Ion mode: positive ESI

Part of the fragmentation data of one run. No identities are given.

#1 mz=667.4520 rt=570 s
strong (>30%): 667.4536
medium (5-30%): 81.0306 85.1003 97.1015 113.1280 127.1453 186.1219 217.1123 312.2637 312.7698 369.3699 371.2354 504.3950 531.8428 664.3876 665.3369 665.4456 665.4863

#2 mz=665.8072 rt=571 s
strong (>30%): 137.1089 186.1364 215.1449 243.0865 251.0440 287.1927 291.2106 297.8308 311.2925 311.3294 312.2687 351.2208 369.3809 373.2565 551.3364 554.3657 596.3416 663.4865

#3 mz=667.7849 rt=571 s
strong (>30%): 667.7885
medium (5-30%): 81.0298 85.1002 97.1004 99.0806 155.1779 169.1931 186.1207 311.3405 312.2612 325.2135 341.2818 369.3732 561.3634 664.4595 665.3710 665.4424 666.1949

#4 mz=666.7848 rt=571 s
strong (>30%): 253.2870 666.7828
medium (5-30%): 85.0971 108.0836 171.0694 175.1360 214.1395 244.1675 247.8320 311.3197 323.1550 330.2234 341.2876 350.9545 415.1986 439.2087 496.2656 664.4776

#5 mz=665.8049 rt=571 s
strong (>30%): 85.0983 156.0921 215.1435 233.1660 244.1667 247.1602 267.1737 283.2563 286.7798 311.3043 311.3313 325.2161 369.3684 469.3403 552.3168 604.4064 643.5972 646.4640

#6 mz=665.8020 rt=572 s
strong (>30%): 117.0908 118.0978 175.1344 186.1218 227.0015 305.8660 331.2144 353.1063 371.2519 383.2631 429.2845 447.2859 487.8253 612.9236 660.8098 662.7268 663.1089 663.4628

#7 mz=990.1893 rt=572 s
strong (>30%): 988.6805 990.1929
medium (5-30%): 183.2160 246.0991 274.1420 310.3055 427.1971 439.9863 465.6534 537.3336 752.9913 836.4158 845.5585 985.7659 987.2122 987.5688 987.6705 987.7451

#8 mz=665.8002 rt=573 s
strong (>30%): 85.1014 118.0932 157.1066 222.1449 244.1699 253.2946 256.1971 267.1763 311.3371 312.2671 331.2293 369.3651 383.2008 489.3478 525.3552 648.1093 662.7933 663.4624

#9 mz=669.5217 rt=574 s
strong (>30%): 667.4534 667.7901
medium (5-30%): 85.1001 117.0856 369.3727 666.7801 667.1214
weak (<5%): 81.0338 127.1477 155.1786 173.0799 175.1260 197.0861 253.2864 311.3335 496.3254 543.5073 666.6928

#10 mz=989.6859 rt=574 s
strong (>30%): 989.6877
medium (5-30%): 203.0605 221.1118 287.1412 425.1760 503.2966 655.7621 697.4672 796.0273 817.5312 824.5643 863.5123 872.5919 890.0229 907.6308 915.6251 977.8115 987.6714

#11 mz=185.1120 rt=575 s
strong (>30%): 185.1135
medium (5-30%): 114.9550 115.9639 117.9571 117.9777 125.9718 133.9734 134.9578 143.9572 152.0239 155.9850 161.9704 163.9566 181.9771
weak (<5%): 97.0489 116.9548 144.9650 148.9581

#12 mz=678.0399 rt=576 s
strong (>30%): 99.0806 99.1149 157.1053 175.1365 184.0498 312.7791 340.1417 373.2556 437.2816 447.3137 496.3095 648.4199 667.4285 669.5091 675.5125 675.8259 676.4429 678.0392

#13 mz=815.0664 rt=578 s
strong (>30%): 815.0668
medium (5-30%): 125.0931 179.0686 180.1115 217.1086 285.1819 311.1473 408.2756 477.8233 587.4208 593.8425 739.9733 749.5381 787.0377 811.5308 812.5515 813.0853 813.5581

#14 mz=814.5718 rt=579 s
strong (>30%): 814.5734
medium (5-30%): 117.0919 137.0578 157.1223 217.1022 275.1394 281.1584 298.7043 364.2235 563.3901 651.3931 723.2344 728.9898 757.9933 812.0876 812.5374 812.8265 813.0310

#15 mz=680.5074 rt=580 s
strong (>30%): 680.5142
weak (<5%): 185.1167 186.1229 217.1042 227.8084 263.1657 273.1895 299.2969 311.3304 341.3046 525.3499 676.7771 677.1165 677.4662 677.5141 678.0298 678.4930 678.5388

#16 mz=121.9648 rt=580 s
strong (>30%): 121.9654
medium (5-30%): 122.0713 122.0976

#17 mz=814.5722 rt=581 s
strong (>30%): 814.5704
medium (5-30%): 117.0897 175.1332 186.1275 651.8481 729.4892 737.5009 750.4965 810.5837 811.6011 812.4990 812.5787 812.8935
weak (<5%): 133.1072 381.2611 447.2965 543.3891 797.5001

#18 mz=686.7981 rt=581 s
strong (>30%): 686.7990
medium (5-30%): 87.0465 91.0381 150.0434 185.1105 214.1296 253.0863 289.1120 291.2195 351.1887 404.2511 435.9607 447.2824 493.6621 621.4004 683.9916 684.4810 684.8201

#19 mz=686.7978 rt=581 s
strong (>30%): 686.8019
medium (5-30%): 117.0919 166.1263 196.1138 227.8137 264.1752 267.1867 271.8328 284.2640 325.2178 356.7327 480.2843 505.3474 679.1273 683.4333 683.9965 684.4633 685.1543

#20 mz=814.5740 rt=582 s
strong (>30%): 814.5742
medium (5-30%): 108.0838 117.0881 195.1526 267.1785 305.8727 339.2617 453.9780 467.3050 557.3600 603.4441 641.9203 695.6321 728.9934 760.4844 812.2147 812.2689 812.5840

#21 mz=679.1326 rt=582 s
strong (>30%): 81.0274 85.1010 113.1377 117.0827 186.1216 293.3234 311.7681 344.9146 658.7676 669.4564 673.4491 675.4618 676.7979 676.9560 677.1198 677.4699 677.5449 677.5970

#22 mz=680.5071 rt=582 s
strong (>30%): 680.5114
weak (<5%): 81.0287 85.1004 117.0892 186.1255 206.1205 214.1400 215.1478 247.1692 283.2591 389.2564 612.4124 670.0245 676.7810 677.1100 677.4725 678.0344 678.5402

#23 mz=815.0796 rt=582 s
strong (>30%): 815.0717
medium (5-30%): 115.1101 204.1589 233.1728 245.1679 332.0289 364.2466 472.2360 719.9926 728.9896 729.4810 764.2032 812.0958 812.5574 812.5991 813.4040 813.5740
weak (<5%): 197.1144

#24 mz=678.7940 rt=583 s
strong (>30%): 675.4637 676.7792 677.1238
medium (5-30%): 175.1328 186.1208 217.1016 272.1807 312.2581 369.3753 393.9853 409.2573 435.2355 437.2666 445.2835 486.4113 675.2871 675.3702 677.2021

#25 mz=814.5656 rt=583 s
strong (>30%): 814.5716
medium (5-30%): 123.0473 186.1145 228.1231 230.9082 244.1774 253.8476 325.2214 330.2481 553.8688 670.4511 707.9929 719.9991 728.4869 729.4846 776.4958 811.5763 812.0832

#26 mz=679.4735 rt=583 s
strong (>30%): 99.0802 117.0891 191.0797 244.1663 247.8384 253.2893 291.2543 310.8593 341.2889 351.2332 447.2911 583.4076 653.4180 676.7861 677.1129 677.3934 677.4565 679.4767

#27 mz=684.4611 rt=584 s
strong (>30%): 681.0140 681.5201
medium (5-30%): 680.5112 682.0168 684.4630
weak (<5%): 214.1361 677.8370 682.5085

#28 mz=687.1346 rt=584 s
strong (>30%): 687.1376
medium (5-30%): 186.1214 244.1557 344.8938 467.3094 497.1537 525.2913 684.4594 684.6472 684.9673 685.4432
weak (<5%): 194.0883 283.2590 318.9655 585.0052 588.5324 655.7786 685.5551

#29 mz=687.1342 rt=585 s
strong (>30%): 687.1340
medium (5-30%): 684.4662 684.9620 685.4520
weak (<5%): 102.0970 159.1404 244.1591 247.8278 272.1800 283.2653 445.2809 483.3805 487.3291 603.3994 682.4710 683.4354 683.4824 685.3401

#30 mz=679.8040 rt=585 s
strong (>30%): 81.0311 113.1312 117.0903 222.0137 229.1571 243.1611 244.1719 251.1933 301.1971 302.2110 408.7723 467.7979 640.4449 676.4014 676.7900 677.1163 677.3704 677.4547

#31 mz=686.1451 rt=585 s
strong (>30%): 117.0896 136.0931 195.1548 263.2008 267.8443 305.1994 337.1704 344.9209 409.7813 554.8591 612.4720 640.4349 649.1299 681.4746 682.5211 683.0101 683.4661 684.4619

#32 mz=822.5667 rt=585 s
strong (>30%): 822.5639
medium (5-30%): 251.1355 253.8478 283.1760 289.1422 307.1214 349.2613 434.2601 646.4453 738.4926 738.5300 750.6485 796.9148 818.6896 819.0928 819.3898 819.9255 820.8040

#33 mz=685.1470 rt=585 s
strong (>30%): 681.5178 682.0173
medium (5-30%): 117.0913 205.1564 228.1496 234.1873 273.1800 286.8514 305.8686 345.2361 399.2025 459.2938 590.3900 640.7311 681.0184 682.4312 682.5202 683.3698

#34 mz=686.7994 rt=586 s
strong (>30%): 686.8024
medium (5-30%): 247.8309 363.9117 683.4512 684.4505 684.9597 685.1479
weak (<5%): 101.0930 186.1282 233.1679 235.1631 247.1578 286.8622 345.2306 583.9018 585.1891 641.4457 683.4777

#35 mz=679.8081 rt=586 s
strong (>30%): 117.0901 186.1256 267.1797 369.3691 641.9325 676.7820 677.1258 677.1578 677.4561 677.7892 678.0396
medium (5-30%): 215.1442 287.1953 371.2438 380.2450 496.3407 677.4159 677.4992

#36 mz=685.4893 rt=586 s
strong (>30%): 447.2875 681.5287 682.0181 682.5119
medium (5-30%): 215.1608 248.8202 267.8366 305.8688 325.8959 342.2143 439.6521 449.0134 571.3652 611.2534 639.5078 681.0307 683.0153 683.4973

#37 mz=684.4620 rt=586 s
strong (>30%): 681.0156 681.5167
medium (5-30%): 680.5136 682.0107 682.5191 684.4638

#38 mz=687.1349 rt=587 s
strong (>30%): 687.1382
medium (5-30%): 286.8571 684.4536 685.4501
weak (<5%): 108.0898 115.0746 117.0924 186.1163 224.0942 260.1058 273.1835 302.7148 325.2142 679.4516 681.8444 684.9740 685.1526 685.3748

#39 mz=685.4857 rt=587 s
strong (>30%): 681.5129 682.0164 682.5184
medium (5-30%): 186.1229 215.1474 247.8337 267.1729 305.8789 309.2791 438.3014 459.9677 626.5815 664.8094 680.4816 683.0201 683.3318 683.3751 683.4966

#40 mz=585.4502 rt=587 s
strong (>30%): 585.4465
medium (5-30%): 137.0910 143.1142 221.1123 237.1075 239.1349 246.9263 280.2701 288.9297 314.8053 359.2256 400.9391 415.2113 519.3381 559.0270 562.4294 571.4196 582.5672

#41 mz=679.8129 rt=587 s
strong (>30%): 99.0778 117.0974 186.1270 187.1440 227.8119 228.8113 247.8304 371.2391 389.2606 429.2807 447.2885 487.3349 496.8422 545.3706 582.3817 670.0208 677.1113 677.4931

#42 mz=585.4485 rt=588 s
strong (>30%): 585.4492
medium (5-30%): 135.0029 153.0545 179.1437 193.0801 311.1540 563.5583 583.2980
weak (<5%): 139.1111 205.1175 208.9599 227.9226 266.1366 313.0372 352.8601 467.0318 558.0482 565.4628

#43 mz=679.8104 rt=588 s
strong (>30%): 81.0309 117.0896 186.1264 248.1614 267.1781 325.8997 371.2369 399.0713 438.2960 467.2964 485.3386 561.3606 583.3936 641.9329 676.7802 677.1112 677.4767 678.0363

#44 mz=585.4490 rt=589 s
strong (>30%): 585.4493
weak (<5%): 80.9440 163.0740 197.0784 248.0469 317.0576 364.9992 411.3655 418.3766 463.5159 529.3452 529.3895 545.2851 557.9943 582.3076 583.3264 583.3801 583.8156

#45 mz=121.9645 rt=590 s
strong (>30%): 121.9657
medium (5-30%): 122.1001
weak (<5%): 120.9547 121.0392 121.1076 122.0442 122.0643

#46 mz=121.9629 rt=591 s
strong (>30%): 121.9652
weak (<5%): 80.0609

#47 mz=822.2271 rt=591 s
strong (>30%): 822.2317
medium (5-30%): 174.0764 175.1298 203.0871 303.0800 309.2781 363.9079 401.8580 409.7716 424.0332 582.2981 760.5592 770.5272 798.2994 818.5478 819.5847 820.4952 820.5799

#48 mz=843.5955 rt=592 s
strong (>30%): 841.5938 843.5964
medium (5-30%): 153.0486 207.0134 217.1053 243.0297 309.2744 398.3049 702.4537 814.0504 839.5610 840.0538 840.8273 840.9026 841.0725 841.3425 841.7806 841.8303

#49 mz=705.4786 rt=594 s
strong (>30%): 703.3521 703.5178 705.4773
medium (5-30%): 167.1072 174.0718 203.0580 264.1683 267.1782 277.1417 299.0280 363.1736 406.9545 583.9136 605.3359 619.3969 686.8184 687.1345 702.4954

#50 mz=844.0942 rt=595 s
strong (>30%): 840.0577 840.5666 842.5733 844.0956
medium (5-30%): 275.9935 467.3042 799.0340 822.2325 840.3228 840.8241 840.9024 841.0527 841.0988 841.2411 841.5509 841.6039 841.9065 842.0921

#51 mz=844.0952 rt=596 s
strong (>30%): 844.0920
medium (5-30%): 166.1260 273.1929 283.2639 311.2951 760.5270 789.2977 839.5707 840.0612 840.5753 840.7167 840.9318 841.0663 841.2337 841.5748 841.9173 842.0705 842.2452

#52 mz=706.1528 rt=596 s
strong (>30%): 706.1487
medium (5-30%): 81.0292 87.0449 133.0816 228.8186 233.1755 264.1895 336.9761 387.2350 478.0691 505.3380 532.6774 583.8878 612.4094 677.3898 678.9976 703.4969 704.0128

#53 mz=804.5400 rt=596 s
strong (>30%): 801.0494 804.5406
medium (5-30%): 140.0430 184.9777 217.1190 237.1035 261.1505 547.0237 623.1878 628.9873 635.2180 706.1506 713.3711 723.9656 789.5048 800.3511 800.5441 801.5135

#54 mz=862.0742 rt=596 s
strong (>30%): 862.0680
medium (5-30%): 177.0847 215.1263 247.8292 309.2801 354.9973 436.1541 547.3472 559.5300 665.4506 785.1359 826.5446 827.0483 841.4966 859.1151 859.6691 860.0668 860.1135

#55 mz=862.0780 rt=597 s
strong (>30%): 859.1046 862.0688
medium (5-30%): 309.2919 331.7579 357.0457 524.3053 712.6379 807.8844 815.6209 818.5392 846.2221 846.9362 858.5649 858.6388 859.3278 859.6030 859.9178 860.1310

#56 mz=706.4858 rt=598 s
strong (>30%): 706.4833
medium (5-30%): 267.1771 703.4814 704.4852
weak (<5%): 99.0794 233.1787 286.1885 336.9900 369.1525 409.7744 467.3058 662.9865 696.4062 699.4690 703.6505 703.8364 703.9888 704.9458

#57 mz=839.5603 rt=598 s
strong (>30%): 835.5447 837.6080 839.5652
medium (5-30%): 197.0857 309.2762 438.2845 497.0498 641.4385 739.6751 786.5310 788.5146 797.0636 804.5386 804.9142 836.5554 837.2415 837.5503 837.8911

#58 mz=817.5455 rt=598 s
strong (>30%): 817.5432
medium (5-30%): 233.1706 267.1761 286.8620 302.2142 309.2726 312.2093 325.2141 334.9446 349.2420 438.7778 467.3112 554.8689 738.5024 739.0139 760.5236 795.5631 814.5369

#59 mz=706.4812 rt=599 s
strong (>30%): 706.4842
medium (5-30%): 703.4848 703.9883 704.5004 704.8330
weak (<5%): 117.0901 175.1296 248.1649 273.1742 305.8718 366.3259 409.7634 503.3133 525.3687 563.3672 647.3754 653.9279 703.0547

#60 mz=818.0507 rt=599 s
strong (>30%): 818.0515
medium (5-30%): 273.2174 302.2090 309.2813 325.2164 344.9260 351.7323 476.8284 496.8256 530.4529 554.3730 738.9910 739.5090 778.5409 784.3519 814.6255 815.0642 816.1603

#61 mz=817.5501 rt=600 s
strong (>30%): 817.5502
medium (5-30%): 117.0898 305.8692 309.2762 409.2832 466.2925 814.5356 815.0720 815.5868
weak (<5%): 79.0543 150.1128 159.1345 218.9177 276.1262 429.2773 739.5208 796.9650 813.5234

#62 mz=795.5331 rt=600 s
strong (>30%): 795.5278
medium (5-30%): 175.1358 245.0853 277.2606 295.2031 309.2798 457.3414 478.0910 479.3065 489.3210 537.2714 580.9758 593.3923 762.0582 791.5198 792.5578 793.0673 793.5261

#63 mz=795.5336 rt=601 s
strong (>30%): 795.5309
medium (5-30%): 130.1616 309.2845 758.3306 792.5092 792.9290 793.0650 793.5560
weak (<5%): 93.0711 133.0847 310.2825 352.2536 694.4786 710.4341 722.4794 760.5408 769.1586 791.5388

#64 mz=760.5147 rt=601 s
strong (>30%): 101.0675 760.5121
medium (5-30%): 88.0392 280.8445 423.9169 692.9412 706.1487 706.4602 706.7917 723.7304 729.4888 757.5029 757.5615 757.6187 758.0670 758.3250 758.5438 758.6364

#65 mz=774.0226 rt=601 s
strong (>30%): 774.0236
medium (5-30%): 111.0538 111.0713 125.0549 213.1121 309.2667 416.2758 454.2994 491.2502 670.6711 675.4996 709.2985 738.5020 739.0015 770.0261 770.4136 770.5262 772.5193

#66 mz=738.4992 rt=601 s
strong (>30%): 738.4990
medium (5-30%): 197.0799 230.0435 231.0633 305.8644 355.1698 367.2566 467.2499 521.2928 656.3535 677.5264 707.1368 709.7823 724.2352 735.5100 736.3822 736.5492 736.9131

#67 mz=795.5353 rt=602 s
strong (>30%): 795.5356
medium (5-30%): 283.2608 309.2706 716.5003 760.5242 792.0197 792.5086 793.0154 793.5332
weak (<5%): 79.0470 243.1188 473.2162 513.2806 666.9765 718.0123 752.5143 791.9600 793.3780

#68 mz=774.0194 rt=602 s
strong (>30%): 774.0233
medium (5-30%): 110.0702 115.0760 309.2737 310.2888 447.2750 487.3225 771.4494 771.5494 772.0359
weak (<5%): 234.1493 269.1335 285.2390 339.2654 560.4895 637.9686 726.0126 769.8638

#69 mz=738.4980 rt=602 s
strong (>30%): 738.4986
medium (5-30%): 146.1108 203.0669 253.0410 301.0725 329.1848 331.0915 364.2862 375.2818 399.1995 469.2557 565.2676 583.5623 703.4781 724.2192 735.4976 736.4769 736.8050

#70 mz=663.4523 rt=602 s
strong (>30%): 439.2061 495.2642 551.3290 663.4565
medium (5-30%): 252.0487 327.0802 383.1439 384.1439 440.2067 441.2215 496.2704 497.2695 552.3389 553.3232 607.3926 608.3587 659.9370 661.4790

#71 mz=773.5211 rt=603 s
strong (>30%): 773.5233
medium (5-30%): 108.0848 109.0759 110.0717 113.0718 184.9702 270.2117 283.2596 309.2844 749.5133 762.9833 769.5115 771.0411 771.5281 771.6560
weak (<5%): 283.1825 403.2126 758.0184

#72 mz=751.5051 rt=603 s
strong (>30%): 751.5109
medium (5-30%): 243.1415 251.1298 309.2760 325.0048 563.3757 663.4579 685.4313 720.8099 726.5641 741.0383 745.3307 749.0381 749.1967 749.2935 749.4528 749.5061 749.8339

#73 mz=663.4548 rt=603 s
strong (>30%): 495.2640 607.3907 663.4578
medium (5-30%): 327.0783 383.1385 439.2050 440.1987 496.2664 497.2750 551.3259 552.3311 608.3923
weak (<5%): 384.1507 478.8136 481.2985 607.4396 660.4541 661.5909

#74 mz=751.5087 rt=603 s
strong (>30%): 751.5104
medium (5-30%): 283.2688 302.7083 309.2752 310.2839 321.2176 380.2437 419.0273 477.1739 685.4290 686.4391 710.2444 725.1751 748.0090 748.5081 748.8284 749.5166 749.8422
